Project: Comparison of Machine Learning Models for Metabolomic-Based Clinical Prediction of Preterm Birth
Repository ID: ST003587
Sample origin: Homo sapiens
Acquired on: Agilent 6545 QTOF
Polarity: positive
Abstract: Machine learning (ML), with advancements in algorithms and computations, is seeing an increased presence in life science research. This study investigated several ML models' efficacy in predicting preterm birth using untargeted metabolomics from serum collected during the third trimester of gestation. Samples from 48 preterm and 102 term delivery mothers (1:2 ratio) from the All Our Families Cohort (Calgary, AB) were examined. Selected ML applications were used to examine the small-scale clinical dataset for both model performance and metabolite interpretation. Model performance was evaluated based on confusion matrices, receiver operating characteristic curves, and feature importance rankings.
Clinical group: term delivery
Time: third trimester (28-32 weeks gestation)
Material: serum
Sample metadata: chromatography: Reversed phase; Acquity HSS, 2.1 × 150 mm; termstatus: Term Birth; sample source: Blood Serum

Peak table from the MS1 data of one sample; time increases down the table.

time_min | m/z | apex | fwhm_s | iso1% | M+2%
9.07 | 331.150 | 1.6e3 | 4 | 20 | -
9.07 | 247.166 | 2.7e3 | 5 | 15 | -
9.08 | 224.142 | 1.2e3 | 4 | - | -
9.08 | 121.089 | 1.6e3 | 6 | - | -
9.09 | 122.096 | 2.3e3 | 8 | - | -
9.09 | 198.185 | 3.9e3 | 4 | 14 | -
9.09 | 476.294 | 3.0e3 | 12 | 46 | -
9.10 | 279.192 | 3.4e3 | 7 | - | -
9.10 | 520.350 | 1.9e3 | 10 | - | -
9.10 | 220.167 | 1.7e3 | 4 | - | -
9.10 | 451.803 | 1.7e3 | 11 | 59 | -
9.10 | 269.077 | 1.6e3 | 4 | - | -
9.10 | 335.181 | 1.4e3 | 5 | - | -
9.11 | 556.348 | 1.2e3 | 13 | - | -
9.12 | 454.281 | 3.8e3 | 13 | 48 | -
9.12 | 219.136 | 9.2e2 | 6 | - | -
9.12 | 409.182 | 2.4e3 | 8 | 24 | -
9.12 | 514.393 | 1.6e3 | 10 | 25 | -
9.12 | 197.593 | 1.0e3 | 4 | - | -
9.13 | 274.179 | 4.1e3 | 3 | 17 | -
9.13 | 335.218 | 1.7e3 | 9 | - | -
9.13 | 578.361 | 1.3e3 | 13 | - | -
9.14 | 307.223 | 3.3e3 | 6 | 19 | -
9.14 | 191.162 | 1.1e3 | 6 | - | -
9.14 | 500.275 | 1.6e3 | 3 | 28 | -
9.14 | 516.304 | 1.4e3 | 5 | 31 | -
9.14 | 301.166 | 1.3e3 | 5 | - | -
9.14 | 266.639 | 1.2e3 | 3 | 38 | -
9.14 | 276.194 | 1.1e3 | 4 | - | -
9.15 | 494.323 | 4.4e3 | 4 | 23 | -
9.16 | 540.304 | 4.8e3 | 4 | 23 | -
9.16 | 278.638 | 3.2e3 | 4 | 34 | -
9.16 | 373.160 | 1.2e3 | 11 | - | -
9.16 | 429.790 | 1.8e3 | 13 | - | -
9.17 | 432.268 | 4.5e3 | 13 | 42 | -
9.17 | 406.242 | 1.4e3 | 10 | - | -
9.18 | 335.156 | 4.1e3 | 4 | 16 | -
9.18 | 303.192 | 2.6e3 | 4 | - | -
9.18 | 423.233 | 2.4e3 | 4 | 22 | -
9.18 | 337.161 | 1.9e3 | 5 | 17 | -
9.18 | 425.214 | 1.0e3 | 4 | - | -
9.18 | 275.161 | 1.1e3 | 6 | - | -
9.19 | 425.248 | 1.4e3 | 4 | 23 | -
9.19 | 259.166 | 1.0e3 | 10 | - | -
9.19 | 327.212 | 1.6e3 | 5 | - | -
9.20 | 104.106 | 1.3e3 | 4 | - | -
9.20 | 534.335 | 1.1e3 | 12 | - | -
9.20 | 470.367 | 1.3e3 | 9 | 27 | -
9.20 | 615.380 | 9.9e2 | 12 | - | -
9.21 | 495.189 | 2.3e3 | 3 | 24 | -
9.21 | 512.215 | 1.5e3 | 3 | 24 | -
9.21 | 332.278 | 2.6e3 | 3 | 17 | -
9.21 | 242.117 | 1.6e3 | 3 | 34 | -
9.21 | 365.171 | 1.2e3 | 5 | - | -
9.22 | 191.179 | 2.6e3 | 4 | 17 | -
9.22 | 445.277 | 1.4e3 | 4 | 33 | -
9.22 | 135.116 | 1.3e3 | 4 | - | -
9.23 | 235.166 | 3.0e3 | 7 | - | -
9.23 | 293.207 | 2.9e3 | 5 | 23 | -
9.23 | 407.777 | 1.6e3 | 13 | - | -
9.23 | 249.145 | 1.1e3 | 5 | - | -
9.24 | 797.521 | 1.5e3 | 13 | - | -
9.24 | 593.367 | 1.9e3 | 12 | - | -
9.24 | 319.187 | 1.3e3 | 5 | 22 | -
9.26 | 311.218 | 7.6e3 | 4 | 14 | -
9.26 | 410.255 | 4.8e3 | 13 | 38 | -
9.26 | 397.254 | 4.4e3 | 3 | 21 | 14
9.26 | 567.275 | 1.2e3 | 5 | 30 | -
9.26 | 511.286 | 1.0e3 | 5 | - | -
9.28 | 439.228 | 2.1e3 | 4 | 26 | -
9.28 | 186.185 | 6.2e3 | 4 | 11 | -
9.28 | 593.869 | 1.1e3 | 12 | - | -
9.29 | 315.156 | 7.0e3 | 3 | 15 | -
9.29 | 227.200 | 4.9e3 | 4 | 14 | -
9.29 | 571.354 | 2.2e3 | 12 | - | -
9.29 | 310.200 | 1.1e3 | 4 | - | -
9.29 | 265.177 | 9.4e2 | 4 | - | -
9.29 | 388.242 | 4.3e3 | 11 | 37 | -
9.29 | 317.171 | 9.9e2 | 5 | - | -
9.30 | 305.207 | 2.7e3 | 4 | 21 | -
9.30 | 277.140 | 1.2e3 | 4 | - | -
9.30 | 381.260 | 6.8e3 | 4 | 18 | -
9.30 | 753.495 | 3.4e3 | 10 | 29 | 9
9.30 | 305.177 | 1.0e3 | 5 | - | -
9.30 | 239.161 | 8.8e2 | 4 | - | -
9.31 | 279.098 | 4.6e3 | 3 | 20 | -
9.31 | 295.189 | 2.1e3 | 4 | 19 | -
9.31 | 571.856 | 1.2e3 | 11 | 46 | -
9.31 | 313.199 | 9.6e2 | 4 | - | -
9.31 | 148.580 | 9.5e2 | 4 | - | -
9.31 | 124.087 | 9.1e2 | 43 | - | -
9.31 | 325.197 | 5.7e3 | 4 | - | -
9.31 | 679.458 | 1.7e3 | 8 | 36 | -
9.31 | 330.224 | 1.1e3 | 4 | - | -
9.31 | 111.116 | 1.0e3 | 3 | - | -
9.32 | 199.169 | 9.8e2 | 5 | - | -
9.33 | 547.365 | 9.7e2 | 12 | - | -
9.33 | 275.625 | 9.6e2 | 4 | 46 | -
9.34 | 418.242 | 1.2e3 | 4 | 35 | -
9.34 | 568.876 | 1.1e3 | 13 | - | -
